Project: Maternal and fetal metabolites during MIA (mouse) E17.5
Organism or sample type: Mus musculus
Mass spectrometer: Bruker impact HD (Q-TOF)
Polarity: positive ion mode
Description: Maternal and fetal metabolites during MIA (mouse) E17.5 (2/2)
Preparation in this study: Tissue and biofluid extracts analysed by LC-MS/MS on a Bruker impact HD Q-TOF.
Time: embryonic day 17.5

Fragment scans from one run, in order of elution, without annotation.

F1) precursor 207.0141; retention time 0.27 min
84.9614(3) 86.0941(5) 104.0681(7) 104.1049(4) 122.9044(4) 122.9248(12) 122.9634(4) 130.0493(4) 146.9821(17) 147.0162(2) 165.9657(3) 207.0137(100)

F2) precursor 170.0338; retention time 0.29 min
124.0351(1) 124.0587(1) 124.0847(2) 126.0483(1) 142.0361(4) 142.9493(1) 145.0229(1) 151.0470(21) 152.0295(12) 152.0693(1) 153.0150(1) 153.0351(2) 153.0968(1) 154.0228(2) 154.0432(1) 160.0433(1) 170.0337(100)

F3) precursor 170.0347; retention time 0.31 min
125.0892(3) 151.0494(11) 152.0297(21) 152.0554(2) 152.0753(2) 153.0225(2) 160.0466(4) 167.0442(4) 170.0350(100)

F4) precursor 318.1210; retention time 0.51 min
110.0723(8) 129.1027(8) 130.0466(23) 132.0780(8) 136.0754(16) 137.0473(100) 138.0448(12) 145.1100(9) 162.0184(7) 165.0546(18) 182.0826(94) 184.0847(16) 190.0811(8) 221.0656(12) 229.9709(7) 255.0601(9) 266.9737(10) 277.9846(8)

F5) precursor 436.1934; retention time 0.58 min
86.0970(6) 88.0412(5) 129.1712(3) 130.0492(25) 132.1013(17) 148.0608(100) 149.0661(3) 158.0459(16) 172.0016(3) 185.0563(4) 198.7872(3) 241.0842(5) 263.0983(8) 287.0857(7) 305.0977(42) 306.1010(4) 397.9897(3)

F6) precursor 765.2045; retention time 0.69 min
148.0608(28) 231.0397(40) 288.0691(19) 341.9834(21) 355.0699(25) 362.0209(20) 409.8116(15) 484.1182(45) 538.1305(12) 543.0111(14) 554.0238(14) 609.1199(21) 613.0753(13) 613.1545(100) 614.1641(40) 615.1570(20) 616.1604(16) 667.0743(39)

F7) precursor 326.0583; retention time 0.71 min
84.0457(14) 142.9521(8) 165.0351(9) 187.0201(7) 193.0204(9) 212.0731(13) 231.8686(7) 240.0688(9) 243.0380(8) 257.0742(13) 289.0582(8) 306.9468(8) 310.0165(7) 317.0532(8) 318.0468(17) 319.0271(11) 319.0626(8) 326.0575(100)

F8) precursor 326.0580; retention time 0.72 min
84.0434(13) 100.9891(12) 130.0500(22) 159.0452(11) 159.0854(13) 160.0208(15) 163.0618(15) 197.9565(13) 211.0768(15) 213.0856(14) 221.0254(12) 227.0563(15) 240.9084(12) 243.0099(12) 257.0714(17) 299.3345(15) 317.0627(16) 326.0583(100)

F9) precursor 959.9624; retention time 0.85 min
136.0642(12) 376.0212(10) 399.4895(11) 427.9249(12) 487.7943(13) 515.8869(12) 580.8387(16) 608.7552(11) 639.9833(11) 648.3680(15) 666.0667(12) 677.9679(11) 725.2108(12) 867.1266(12) 922.0078(29) 946.1862(13) 957.9828(21) 959.9732(100)

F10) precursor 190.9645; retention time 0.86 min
77.9169(7) 98.9728(13) 119.0356(15) 125.9842(29) 130.9635(9) 132.9583(12) 134.0312(16) 134.9753(6) 136.0626(78) 146.9980(7) 149.0126(7) 155.9728(7) 162.0100(7) 164.9847(10) 166.9604(7) 170.0661(100) 174.9704(8) 181.0028(9)

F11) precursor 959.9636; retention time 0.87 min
130.0437(11) 152.0368(12) 252.9401(9) 432.1255(9) 498.8665(15) 523.9447(11) 583.7013(9) 604.6658(11) 636.3943(8) 687.7786(9) 752.3999(13) 788.6909(8) 841.6485(8) 842.4408(8) 856.6729(13) 922.0098(14) 957.9828(9) 959.9620(100)

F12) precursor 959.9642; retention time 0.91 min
175.1174(62) 196.0261(62) 218.1900(57) 268.0993(47) 321.9294(55) 456.7923(67) 458.7358(45) 522.2137(100) 581.9325(55) 615.3303(47) 658.9766(60) 667.0909(62) 692.0101(50) 722.3329(62) 782.9222(70) 883.4513(62) 921.7574(50) 923.0171(55)
